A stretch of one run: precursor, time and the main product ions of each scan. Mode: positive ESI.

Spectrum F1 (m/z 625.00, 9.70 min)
312.363:0.369,383.205:1.000,384.208:0.185,427.210:0.734,428.213:0.173,476.295:0.292,498.309:0.433,498.811:0.222,515.262:0.193,520.321:0.269,520.824:0.149,537.341:0.160,581.367:0.750,582.370:0.238

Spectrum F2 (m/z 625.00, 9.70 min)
312.363:0.215,327.142:0.132,383.205:1.000,384.208:0.198,427.210:0.447,428.213:0.102,476.296:0.129,498.309:0.276,498.811:0.134,515.262:0.117,520.322:0.230,520.824:0.124,581.366:0.449,582.370:0.134

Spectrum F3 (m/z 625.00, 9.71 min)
312.363:0.126,327.142:0.128,383.205:1.000,384.208:0.213,427.209:0.274,428.213:0.064,498.309:0.164,498.811:0.078,515.262:0.076,520.322:0.193,520.824:0.102,542.335:0.104,581.366:0.251,582.370:0.079

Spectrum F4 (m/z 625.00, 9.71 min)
267.121:0.046,312.363:0.082,327.142:0.138,383.204:1.000,384.208:0.152,427.209:0.176,498.309:0.092,498.811:0.046,515.262:0.057,520.321:0.153,520.824:0.079,542.335:0.115,542.836:0.062,581.366:0.143

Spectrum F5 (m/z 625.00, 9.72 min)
267.121:0.042,312.363:0.037,327.142:0.110,383.204:1.000,384.208:0.170,427.210:0.077,498.309:0.036,515.262:0.032,520.322:0.085,520.823:0.042,542.335:0.084,542.837:0.045,564.348:0.043,581.366:0.055

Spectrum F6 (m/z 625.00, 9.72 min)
267.121:0.036,327.142:0.090,383.204:1.000,384.208:0.161,427.210:0.037,520.322:0.043,542.334:0.059,542.837:0.031,564.348:0.040

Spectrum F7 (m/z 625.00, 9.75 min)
228.233:0.103,327.142:0.054,383.205:1.000,384.208:0.161,586.362:0.044,608.374:0.044

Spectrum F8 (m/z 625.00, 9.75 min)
228.233:0.173,327.142:0.048,383.205:1.000,384.208:0.150,497.361:0.037,586.362:0.046,608.375:0.066,608.876:0.039

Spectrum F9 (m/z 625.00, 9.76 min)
133.087:0.052,228.233:0.499,229.236:0.080,267.121:0.039,327.142:0.081,383.205:1.000,384.208:0.201,497.361:0.121,515.263:0.039,522.268:0.045,586.361:0.088,586.862:0.049,608.374:0.156,608.876:0.094

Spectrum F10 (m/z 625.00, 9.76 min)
88.076:0.062,133.087:0.086,228.233:0.835,229.236:0.125,327.142:0.071,383.204:1.000,384.208:0.179,497.360:0.225,498.364:0.068,515.261:0.076,522.268:0.078,586.361:0.094,608.374:0.205,608.876:0.127

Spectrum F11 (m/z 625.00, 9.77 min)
133.086:0.124,228.233:1.000,229.236:0.154,383.204:0.668,384.208:0.115,399.179:0.085,427.210:0.094,497.361:0.307,498.364:0.083,515.262:0.106,522.268:0.104,566.294:0.087,608.374:0.206,608.877:0.118

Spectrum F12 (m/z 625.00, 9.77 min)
133.087:0.171,228.233:1.000,229.236:0.150,282.222:0.117,383.205:0.432,399.179:0.156,427.210:0.151,497.360:0.372,498.364:0.095,515.263:0.167,522.268:0.121,566.294:0.171,608.373:0.177,608.877:0.109

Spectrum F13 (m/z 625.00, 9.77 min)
133.087:0.252,228.233:1.000,276.233:0.142,282.222:0.189,383.204:0.311,399.180:0.280,427.210:0.254,497.360:0.393,515.261:0.273,522.269:0.162,566.294:0.290,601.300:0.153,608.374:0.145,623.305:0.149

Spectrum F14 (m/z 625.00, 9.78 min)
133.087:0.451,228.232:1.000,276.233:0.280,282.221:0.419,371.163:0.255,383.205:0.313,399.179:0.548,427.209:0.462,434.257:0.292,497.360:0.407,515.262:0.690,566.293:0.606,601.299:0.274,623.304:0.310

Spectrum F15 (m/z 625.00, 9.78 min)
133.086:0.435,201.047:0.312,228.233:0.501,276.233:0.345,282.222:0.453,371.163:0.310,383.205:0.309,399.179:0.613,427.209:0.565,434.256:0.440,515.262:1.000,566.295:0.708,601.299:0.334,623.305:0.401

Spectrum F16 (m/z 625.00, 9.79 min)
133.087:0.276,201.046:0.263,276.233:0.275,282.222:0.378,284.237:0.261,353.209:0.298,371.163:0.301,399.179:0.510,427.210:0.463,434.256:0.370,456.269:0.307,515.262:1.000,566.294:0.583,623.305:0.338

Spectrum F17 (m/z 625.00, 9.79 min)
276.233:0.255,278.247:0.246,282.222:0.350,284.237:0.253,353.210:0.339,371.164:0.260,399.179:0.408,427.209:0.334,434.258:0.322,456.270:0.359,515.262:1.000,566.295:0.490,610.320:0.271,623.305:0.302

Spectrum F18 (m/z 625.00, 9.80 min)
201.047:0.289,276.233:0.269,282.222:0.367,284.237:0.295,353.209:0.347,371.164:0.294,399.179:0.368,427.210:0.312,456.269:0.400,478.280:0.285,515.262:1.000,566.294:0.443,610.321:0.331,623.305:0.356

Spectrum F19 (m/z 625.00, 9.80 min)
201.047:0.279,278.248:0.287,282.222:0.363,284.238:0.373,353.209:0.385,371.163:0.306,399.179:0.352,427.210:0.371,456.270:0.482,478.282:0.354,515.263:1.000,566.295:0.437,610.321:0.361,623.305:0.347

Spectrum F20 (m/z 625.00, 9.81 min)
276.233:0.316,278.249:0.310,279.094:0.287,282.222:0.416,284.236:0.358,353.210:0.323,371.163:0.346,427.211:0.430,456.268:0.401,478.280:0.422,515.261:1.000,566.295:0.356,610.321:0.420,623.306:0.369

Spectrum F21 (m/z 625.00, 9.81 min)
201.047:0.267,264.175:0.316,276.232:0.299,278.249:0.354,282.222:0.335,284.238:0.359,371.164:0.338,427.210:0.427,456.270:0.308,478.282:0.405,500.295:0.282,515.262:1.000,610.321:0.354,623.304:0.352

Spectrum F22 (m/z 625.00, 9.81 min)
264.175:0.275,276.232:0.276,278.248:0.311,279.094:0.248,282.222:0.314,284.237:0.305,371.163:0.322,411.095:0.287,427.210:0.416,478.281:0.325,500.296:0.304,515.262:1.000,610.321:0.323,623.304:0.329

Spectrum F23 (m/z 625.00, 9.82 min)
201.047:0.218,276.233:0.208,278.249:0.293,279.094:0.245,282.222:0.246,284.237:0.216,371.164:0.261,411.095:0.365,427.209:0.314,500.295:0.245,515.262:1.000,516.266:0.250,610.322:0.235,623.305:0.258

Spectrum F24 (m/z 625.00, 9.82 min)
201.047:0.191,276.233:0.181,278.247:0.257,279.094:0.193,282.223:0.243,284.237:0.194,314.285:0.175,371.164:0.217,411.094:0.433,427.210:0.321,515.262:1.000,516.267:0.272,610.321:0.173,623.304:0.191

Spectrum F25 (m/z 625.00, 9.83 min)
201.047:0.181,264.175:0.146,276.232:0.164,278.248:0.250,279.094:0.187,282.223:0.199,294.221:0.146,296.236:0.148,314.285:0.155,371.163:0.214,411.094:0.469,427.210:0.244,515.262:1.000,516.265:0.236

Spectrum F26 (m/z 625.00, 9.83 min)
172.170:0.284,201.047:0.192,260.144:0.172,276.233:0.179,278.248:0.250,279.094:0.190,282.222:0.222,314.284:0.165,371.163:0.228,411.093:0.501,412.094:0.168,427.209:0.265,515.262:1.000,516.265:0.240

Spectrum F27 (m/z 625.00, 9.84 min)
172.170:0.526,201.047:0.213,260.144:0.194,276.232:0.212,278.248:0.269,279.095:0.200,282.221:0.204,371.163:0.234,411.094:0.578,412.095:0.205,427.210:0.289,515.262:1.000,516.265:0.242,522.267:0.233

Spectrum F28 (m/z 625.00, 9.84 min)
172.170:1.000,201.047:0.244,254.249:0.299,260.144:0.238,278.248:0.322,282.222:0.257,294.223:0.229,314.285:0.230,371.164:0.286,411.095:0.659,427.210:0.266,515.262:0.988,516.267:0.251,522.270:0.301

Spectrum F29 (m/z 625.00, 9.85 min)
172.170:1.000,201.047:0.183,254.249:0.326,276.234:0.178,278.248:0.239,279.096:0.186,282.223:0.184,290.249:0.169,294.223:0.179,371.164:0.233,411.095:0.458,427.210:0.182,515.263:0.596,522.269:0.232

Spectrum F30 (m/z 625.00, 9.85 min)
172.170:1.000,201.046:0.145,254.249:0.322,278.248:0.229,279.094:0.133,282.222:0.141,290.248:0.149,294.222:0.144,302.285:0.136,314.285:0.139,371.163:0.202,411.095:0.361,515.262:0.399,522.268:0.146

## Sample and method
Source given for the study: cover crops
Setting: hydroponic
Method: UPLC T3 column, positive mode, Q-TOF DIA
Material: root exudate
Project: CoverCrop RootExudates LCMS/MS DIA
